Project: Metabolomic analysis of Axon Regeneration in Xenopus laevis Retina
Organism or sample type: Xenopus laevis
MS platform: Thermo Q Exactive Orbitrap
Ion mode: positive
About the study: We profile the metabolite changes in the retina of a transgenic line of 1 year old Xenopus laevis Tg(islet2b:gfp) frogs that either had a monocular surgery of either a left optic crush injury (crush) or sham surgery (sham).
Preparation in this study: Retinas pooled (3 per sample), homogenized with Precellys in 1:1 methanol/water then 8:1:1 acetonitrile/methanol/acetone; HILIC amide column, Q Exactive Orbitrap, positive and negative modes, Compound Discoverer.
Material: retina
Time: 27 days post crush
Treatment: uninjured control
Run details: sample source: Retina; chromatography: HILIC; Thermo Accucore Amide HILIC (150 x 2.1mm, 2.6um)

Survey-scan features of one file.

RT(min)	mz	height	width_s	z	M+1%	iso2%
13.94	196.2054	6.8e5	4	-	-	-
13.94	493.3120	6.7e5	4	1	24	-
13.94	371.0910	6.7e5	4	-	-	-
13.94	116.1070	6.6e5	4	-	-	-
13.94	270.2783	6.6e5	4	1	21	-
13.94	240.1798	6.2e5	7	-	-	-
13.94	576.4088	6.2e5	10	1	37	-
13.94	620.4349	6.1e5	4	1	31	-
13.94	318.2781	6.0e5	4	1	25	-
13.94	330.3143	6.0e5	4	1	24	-
13.94	127.1228	5.8e5	4	-	-	-
13.94	641.3640	5.7e5	4	1	31	-
13.94	119.1178	5.7e5	6	-	-	-
13.94	103.0949	5.6e5	3	-	-	-
13.94	146.9799	5.3e5	8	-	-	-
13.94	336.2732	5.1e5	7	-	-	-
13.94	226.9508	5.0e5	4	-	-	-
13.94	296.2422	4.9e5	7	-	-	-
13.94	387.0858	4.9e5	9	1	27	-
13.94	106.0458	4.9e5	3	-	-	-
13.94	553.3119	4.9e5	4	1	34	-
13.94	254.2834	4.8e5	4	-	-	-
13.94	581.3642	4.8e5	10	1	31	-
13.94	532.3827	4.8e5	4	1	39	-
13.94	100.1123	4.8e5	4	-	-	-
13.94	537.3381	4.7e5	10	1	30	-
13.94	280.2990	4.7e5	4	1	18	-
13.94	664.4610	4.7e5	4	1	35	-
13.94	349.1821	4.7e5	4	-	-	-
13.94	314.3042	4.6e5	4	-	-	-
13.94	348.3249	4.5e5	4	1	16	44
13.94	250.2005	4.4e5	7	-	-	-
13.94	344.2268	4.3e5	4	-	-	-
13.94	685.3904	4.3e5	4	1	29	-
13.94	158.1535	4.3e5	4	-	-	-
13.94	342.1006	4.3e5	4	1	26	-
13.94	393.2081	4.3e5	10	-	-	-
13.94	173.0780	4.2e5	7	-	-	-
13.94	302.2832	4.2e5	4	1	33	-
13.94	342.3355	4.2e5	4	1	32	-
13.94	141.1382	4.1e5	10	-	-	-
13.94	318.2911	4.0e5	4	1	25	51
13.94	308.2421	3.9e5	10	-	-	-
13.94	300.2007	3.9e5	4	-	-	-
13.94	350.1657	3.9e5	7	-	-	-
13.94	488.3564	3.8e5	4	1	32	-
13.94	95.0606	3.8e5	3	-	-	-
13.94	228.2679	3.8e5	4	-	-	-
13.94	625.3902	3.7e5	3	1	38	-
13.94	708.4869	3.7e5	9	1	45	-
13.94	118.0862	3.6e5	7	-	-	-
13.94	114.1277	3.6e5	4	-	-	-
13.94	81.0452	3.4e5	3	-	-	-
13.94	268.2109	3.3e5	7	-	-	-
13.94	509.2859	3.3e5	4	1	20	-
13.94	278.2318	3.3e5	9	-	-	-
13.94	495.0889	3.3e5	4	1	35	-
13.94	123.0790	3.2e5	4	-	-	-
13.94	97.0763	3.1e5	3	-	-	-
13.94	405.0519	3.1e5	9	-	-	-
13.94	449.2858	3.1e5	12	-	-	-
13.94	409.1820	3.0e5	7	-	-	-
13.94	160.1328	3.0e5	4	-	-	-
13.94	132.0029	3.0e5	4	-	-	-
13.94	729.4163	2.9e5	8	-	-	-
13.94	106.0652	2.9e5	4	-	-	-
13.94	368.4238	2.8e5	4	-	-	-
13.94	365.1561	2.8e5	5	-	-	-
13.94	388.2527	2.8e5	6	-	-	-
13.94	391.1921	2.7e5	7	-	-	-
13.94	425.2859	2.7e5	9	-	-	-
13.94	222.1693	2.7e5	8	-	-	-
13.94	301.0741	2.7e5	6	-	-	-
13.94	172.1691	2.7e5	7	-	-	-
13.94	374.3405	2.7e5	6	-	-	-
13.94	341.2651	2.7e5	5	-	-	-
13.94	144.1380	2.6e5	7	-	-	-
13.94	326.3770	2.6e5	4	-	-	-
14.04	79.9901	3.0e6	4	1	3	8
14.04	256.2990	2.8e6	5	-	-	-
14.04	102.1279	2.8e6	4	1	8	5
14.04	87.1001	1.2e6	4	-	-	-
14.04	111.0917	1.2e6	5	1	7	-
14.04	95.0606	9.4e5	4	-	-	-
14.04	106.0458	9.0e5	4	-	-	-
14.04	100.1123	6.6e5	4	-	-	-
14.04	87.0920	6.5e5	5	-	-	-
14.04	121.0161	5.2e5	5	-	-	-
14.04	97.0762	4.2e5	4	-	-	-
14.04	123.0790	3.8e5	4	-	-	-
14.04	81.0451	3.6e5	3	-	-	-
14.04	105.1041	3.2e5	5	-	-	-
14.04	669.4161	3.0e5	5	-	-	-
14.04	115.1230	3.0e5	4	-	-	-
14.04	453.2081	2.8e5	6	-	-	-
14.13	83.0608	3.1e6	4	-	-	-
14.13	304.2989	3.0e6	3	1	19	-
14.13	324.1501	2.9e6	3	1	21	-
14.13	79.9901	2.9e6	3	-	-	-
14.13	256.2990	2.7e6	3	1	17	-
14.13	144.9818	2.6e6	3	1	5	43
14.13	102.1279	2.1e6	3	1	7	-
14.13	300.3251	1.8e6	3	1	17	-
14.13	263.0881	1.8e6	3	1	20	-
14.13	146.1172	1.8e6	3	1	7	-
14.13	87.1001	1.6e6	3	-	-	-
14.13	167.1538	1.6e6	3	1	10	10
14.13	353.1442	1.5e6	3	-	-	-
14.13	273.1663	1.5e6	3	1	15	-
14.13	360.3612	1.3e6	3	1	20	-
14.13	111.0917	1.2e6	3	-	-	-
14.13	132.1016	1.1e6	3	1	8	9
14.13	125.1072	1.1e6	3	1	8	-
14.13	277.1132	1.1e6	3	1	26	-
14.13	217.1040	9.7e5	3	1	8	-
14.13	203.1749	9.1e5	3	-	-	-
14.13	296.2938	8.7e5	3	1	17	-
14.13	118.1226	8.4e5	3	-	-	-
14.13	155.1440	7.8e5	3	-	-	-
14.13	103.0949	6.8e5	3	-	-	-
14.13	215.1248	6.3e5	3	-	-	-
14.13	346.3093	6.3e5	3	1	23	-
14.13	193.1330	5.1e5	3	-	-	-
14.13	261.1301	5.0e5	3	-	-	-
14.13	130.1588	5.0e5	3	-	-	-
14.13	89.1158	4.9e5	3	-	-	-
14.13	153.1382	4.9e5	3	-	-	-
14.13	331.2079	4.8e5	3	-	-	-
14.13	100.1123	4.7e5	3	-	-	-
14.13	270.2782	4.7e5	3	1	14	-
14.13	312.2886	4.6e5	3	1	19	-
14.13	116.1070	4.1e5	3	-	-	-
14.13	240.1798	4.1e5	3	-	-	-
14.13	81.0451	4.0e5	3	-	-	-
14.13	95.0606	4.0e5	3	-	-	-
14.13	532.3827	3.9e5	3	1	22	-
14.13	342.3355	3.9e5	3	1	30	-
14.13	553.3119	3.9e5	3	-	-	-
14.13	620.4349	3.9e5	3	1	32	-
14.13	254.2834	3.9e5	3	-	-	-
14.13	119.1178	3.8e5	3	-	-	-
14.13	296.2422	3.8e5	3	-	-	-
14.13	280.2990	3.7e5	3	-	-	-
14.13	139.1226	3.7e5	3	-	-	-
14.13	371.0910	3.7e5	3	-	-	-
14.13	196.2055	3.6e5	3	-	-	-
14.13	141.1382	3.5e5	3	-	-	-
14.13	318.2781	3.5e5	3	-	-	-
14.13	308.2421	3.4e5	3	-	-	-
14.13	318.2911	3.4e5	3	-	-	-
14.13	664.4611	3.4e5	3	-	-	-
14.13	330.3144	3.3e5	3	-	-	-
14.13	576.4088	3.3e5	3	-	-	-
14.13	123.0790	3.2e5	3	-	-	-
14.13	255.1558	3.1e5	3	-	-	-
14.13	344.2268	3.0e5	3	-	-	-
14.13	81.9882	3.0e5	4	-	-	-
14.13	108.0808	3.0e5	3	-	-	-
14.13	641.3641	3.0e5	3	-	-	-
14.13	182.1899	2.9e5	3	-	-	-
14.13	118.0862	2.9e5	3	-	-	-
14.13	685.3903	2.9e5	3	-	-	-
14.13	302.2832	2.9e5	3	-	-	-
14.13	314.3042	2.9e5	3	-	-	-
14.13	121.0162	2.9e5	3	-	-	-
14.13	114.1277	2.8e5	3	-	-	-
14.13	597.3379	2.8e5	3	1	54	-
14.13	97.0763	2.8e5	3	-	-	-
14.13	495.0888	2.7e5	3	-	-	-
14.13	250.2005	2.6e5	3	-	-	-
14.13	387.0858	2.6e5	3	-	-	-
14.13	226.9507	2.6e5	3	-	-	-
14.20	102.0914	6.6e5	3	-	-	-
14.20	113.1072	3.3e5	3	-	-	-
14.21	88.1124	3.2e6	4	1	6	-
14.21	285.3334	2.9e6	4	1	9	-
14.21	332.3299	2.7e6	4	1	24	3
14.21	279.0923	2.5e6	4	1	20	-
14.21	298.3094	2.4e6	4	1	20	-
14.21	304.2988	1.9e6	4	1	21	2
14.21	256.2989	1.6e6	4	1	18	-
14.21	83.0608	1.5e6	4	-	-	-
14.21	273.1662	1.4e6	4	1	11	-
14.21	324.1500	1.3e6	4	1	22	-
14.21	263.0880	1.2e6	4	1	20	-
14.21	102.1279	1.2e6	4	1	6	6
14.21	146.1171	1.1e6	4	1	7	-
14.21	337.1451	9.5e5	4	1	19	-
14.21	353.1441	9.3e5	4	1	29	-
14.21	79.9901	9.3e5	4	-	-	-
14.21	167.1538	9.1e5	4	1	11	11
14.21	300.3250	9.0e5	4	1	20	-
14.21	217.1040	8.4e5	4	1	9	-
14.21	360.3611	7.8e5	4	1	23	-
14.21	132.1016	7.3e5	4	1	9	-
14.21	75.1002	7.3e5	4	-	-	-
14.21	125.1071	7.1e5	4	-	-	-
14.21	118.1225	6.4e5	4	1	8	-
14.21	87.1001	6.3e5	4	-	-	-
14.21	277.1131	5.9e5	4	1	20	-
14.21	313.1973	5.4e5	4	1	12	-
14.21	202.1795	4.7e5	4	1	13	-
14.21	296.2937	4.4e5	4	1	23	-
14.21	215.1247	4.1e5	4	-	-	-
14.21	261.1300	4.1e5	4	-	-	-
14.21	130.1588	4.0e5	4	-	-	-
14.21	331.2079	4.0e5	4	1	19	-
14.21	203.1748	3.9e5	4	-	-	-
14.21	155.1440	3.7e5	4	-	-	-
14.21	346.3092	3.7e5	4	1	28	-
14.21	305.1560	3.6e5	4	1	9	-
14.21	139.1226	3.3e5	4	-	-	-
14.21	255.1558	3.2e5	4	-	-	-
14.21	283.3179	3.2e5	4	-	-	-
14.21	153.1382	3.0e5	4	-	-	-
14.21	100.1122	3.0e5	4	-	-	-
14.21	127.1227	2.9e5	4	-	-	-
14.21	95.0606	2.8e5	4	-	-	-
14.21	312.2885	2.8e5	4	-	-	-
14.21	103.0948	2.7e5	4	-	-	-
14.21	193.1330	2.7e5	4	1	13	-
14.21	196.2054	2.7e5	4	-	-	-
14.21	493.3118	2.7e5	4	1	30	-
14.23	86.0968	2.3e6	4	-	-	-
14.23	144.9817	7.9e5	4	-	-	-
14.23	146.9799	3.7e5	4	-	-	-
14.28	102.1279	6.5e5	6	-	-	-
14.28	87.1001	5.1e5	3	-	-	-
14.28	75.1003	3.9e5	3	-	-	-
14.30	332.3299	3.0e6	4	1	25	3
14.30	298.3094	2.9e6	4	1	19	1
14.30	282.3145	2.1e6	4	1	18	5
14.30	304.2988	1.9e6	4	1	25	-
14.30	256.2989	1.7e6	4	1	19	-
14.30	144.9817	1.5e6	4	1	4	40
14.30	324.1500	1.4e6	4	1	22	2
14.30	273.1662	1.4e6	4	1	13	-
14.30	146.1171	1.3e6	4	1	6	3
14.30	263.0880	1.3e6	4	1	18	3
14.30	132.1016	1.1e6	4	1	9	5
14.30	111.0917	1.1e6	4	1	5	-
14.30	167.1538	1.1e6	4	1	10	9
14.30	353.1441	1.1e6	4	1	28	-
14.30	300.3250	1.0e6	4	1	22	-
14.30	217.1040	9.4e5	4	1	8	-
14.30	125.1071	8.9e5	4	1	9	-
14.30	337.1451	7.8e5	5	1	19	-
14.30	215.1248	7.6e5	4	1	10	-
14.30	360.3611	7.6e5	4	1	27	4
14.30	118.1226	7.4e5	4	1	7	-
14.30	277.1131	7.4e5	4	1	15	-
14.30	203.1748	5.8e5	4	1	11	-
14.30	155.1440	5.7e5	4	-	-	-
14.30	313.1974	5.5e5	4	1	11	-
14.30	296.2938	5.5e5	4	1	20	-
14.30	130.1588	4.7e5	4	1	10	-
14.30	331.2079	4.6e5	4	1	11	-
14.30	153.1382	3.8e5	4	1	11	-
14.30	139.1226	3.8e5	4	-	-	-
14.30	261.1300	3.6e5	5	1	7	-
14.30	346.3092	3.6e5	5	1	31	-
14.30	305.1560	3.6e5	4	1	12	-
14.30	119.1178	3.6e5	4	-	-	-
14.30	116.1069	3.5e5	4	-	-	-
14.30	196.2054	3.5e5	4	1	11	-
14.30	255.1558	3.5e5	4	-	-	-
14.30	193.1330	3.1e5	4	1	13	-
14.30	312.2886	3.0e5	4	1	19	-
14.30	127.1228	2.9e5	4	-	-	-
14.30	173.0780	2.9e5	5	-	-	-
14.30	141.1382	2.9e5	4	-	-	-
14.30	202.1795	2.7e5	5	-	-	-
14.30	371.0909	2.7e5	4	1	24	-
14.34	105.0424	2.5e6	5	1	4	-
14.34	102.0915	1.9e6	7	-	-	-
14.34	83.0607	7.5e5	5	-	-	-
14.34	79.9901	5.9e5	4	-	-	-
14.46	102.0915	1.1e6	4	-	-	-
14.46	105.0424	9.3e5	5	1	4	-
14.46	83.0608	2.9e5	3	-	-	-
14.58	102.0914	3.1e6	4	1	5	1
14.58	88.1123	2.3e6	4	1	6	-
14.58	113.1073	2.0e6	3	-	-	-
14.58	105.1104	1.5e6	3	1	2	-
14.58	83.0607	9.1e5	3	1	4	-
14.58	102.1278	7.9e5	3	1	6	3
14.58	79.9900	6.4e5	5	1	1	8
14.58	87.1001	4.5e5	4	-	-	-
14.58	75.1002	4.3e5	3	-	-	-
14.58	337.1449	3.9e5	9	1	21	-
14.60	86.0967	2.1e6	17	-	-	-
14.63	113.1072	2.5e6	6	-	-	-
14.63	74.0968	1.2e6	8	-	-	-
14.63	215.1246	3.2e5	7	1	9	-
14.69	279.0922	2.3e6	7	1	18	2
14.69	352.1810	2.1e6	9	1	24	2
14.69	332.3298	1.7e6	6	1	24	3
14.69	298.3092	1.4e6	9	1	19	-
14.69	304.2986	1.0e6	6	1	23	-
14.69	282.3144	9.9e5	6	1	18	7
14.69	324.1498	9.4e5	9	1	20	2
14.69	256.2988	9.3e5	4	1	18	2
14.69	146.1171	8.7e5	7	1	7	2
14.69	263.0879	7.8e5	6	1	17	4
14.69	273.1661	7.7e5	9	1	14	-
14.69	111.0916	7.2e5	7	-	-	-
14.69	132.1015	6.5e5	7	1	8	4
14.69	353.1439	6.4e5	6	1	26	-
14.69	125.1071	6.1e5	4	1	6	-
14.69	167.1537	6.0e5	6	-	-	-
14.69	300.3249	5.5e5	9	1	21	-
14.69	217.1039	5.3e5	9	1	8	-
14.69	144.9817	5.3e5	9	-	-	-
14.69	360.3609	4.2e5	6	1	26	-
14.69	277.1130	3.9e5	6	1	21	-
14.69	118.1225	3.3e5	6	-	-	-
14.69	296.2936	2.9e5	9	1	19	-
14.69	155.1439	2.7e5	9	1	7	-
14.69	130.1587	2.7e5	9	1	8	-
14.69	313.1972	2.7e5	9	1	16	-
14.69	203.1747	2.6e5	9	1	8	-
14.70	74.0969	1.3e6	7	-	-	-
14.70	105.0424	5.0e5	6	-	-	-
14.76	102.1278	3.2e5	7	-	-	-
14.83	102.0914	2.9e6	4	1	4	-
14.83	304.2984	2.3e6	4	1	23	-
14.83	256.2986	2.1e6	4	1	15	-
14.83	282.3142	2.1e6	4	1	20	4
14.83	324.1497	2.0e6	4	1	22	2
14.83	88.1123	1.9e6	4	1	5	-
14.83	146.1169	1.8e6	4	1	7	2
14.83	263.0877	1.8e6	4	1	16	4
14.83	273.1659	1.8e6	4	1	11	-
14.83	111.0916	1.8e6	4	1	5	-
14.83	353.1437	1.5e6	4	1	27	-
14.83	132.1015	1.3e6	4	1	7	5
14.83	167.1536	1.2e6	4	1	12	11
14.83	217.1038	1.2e6	4	1	7	-
14.83	300.3247	1.2e6	4	1	20	-
14.83	125.1070	1.1e6	4	1	7	-
14.83	337.1448	1.1e6	3	1	21	-
14.83	360.3607	1.0e6	4	1	24	-
14.83	277.1128	8.7e5	4	1	18	-
14.83	83.0607	7.9e5	4	1	6	-
14.83	118.1224	7.5e5	4	1	6	-
14.83	144.9816	7.0e5	4	1	6	44
14.83	313.1970	6.3e5	4	1	17	-
14.83	79.9900	6.1e5	4	-	-	-
14.83	155.1439	5.8e5	4	1	5	-
14.83	296.2934	5.5e5	4	1	21	-
14.83	203.1746	5.5e5	4	1	10	-
14.83	331.2075	5.3e5	4	1	18	-
14.83	215.1245	5.2e5	4	1	11	-
14.83	261.1297	5.1e5	4	-	-	-
14.83	305.1556	5.0e5	4	1	13	-
14.83	130.1586	4.9e5	4	-	-	-
14.83	139.1224	4.7e5	4	-	-	-
14.83	346.3088	4.7e5	4	1	27	-
14.83	153.1380	4.3e5	4	-	-	-
14.83	193.1328	4.1e5	4	1	11	-
14.83	196.2052	4.0e5	4	1	18	-
14.83	389.1759	3.9e5	4	1	26	-
14.83	141.1381	3.8e5	4	-	-	-
14.83	391.1916	3.6e5	4	1	26	-
14.83	371.0906	3.5e5	4	1	28	-
14.83	255.1555	3.5e5	4	1	13	-
14.83	116.1068	3.4e5	4	-	-	-
14.83	597.3372	3.4e5	4	1	39	-
14.83	202.1793	3.3e5	4	1	14	16
14.83	312.2882	3.3e5	4	1	18	-
14.83	127.1226	3.3e5	4	-	-	-
14.83	532.3819	3.3e5	4	1	31	-
14.83	576.4081	3.2e5	4	1	26	-
14.83	641.3632	3.2e5	4	1	36	-
14.83	240.1795	3.1e5	4	1	10	-
14.83	182.1897	3.0e5	4	1	11	-
14.83	119.1177	3.0e5	4	-	-	-
14.83	620.4339	3.0e5	4	1	41	-
14.83	493.3114	2.9e5	4	1	23	-
14.83	270.2779	2.8e5	4	1	21	-
14.83	330.3139	2.8e5	4	1	22	-
14.83	349.1816	2.8e5	4	-	-	-
14.83	318.2776	2.8e5	5	1	26	21
14.83	296.2418	2.8e5	4	1	15	-
14.83	553.3112	2.8e5	4	1	35	-
14.83	342.3351	2.7e5	4	1	23	-
14.86	86.0967	5.7e5	7	-	-	-
14.88	74.0969	9.6e5	6	-	-	-
14.93	102.1278	9.4e5	3	-	-	-
14.95	79.9900	3.4e5	3	-	-	-
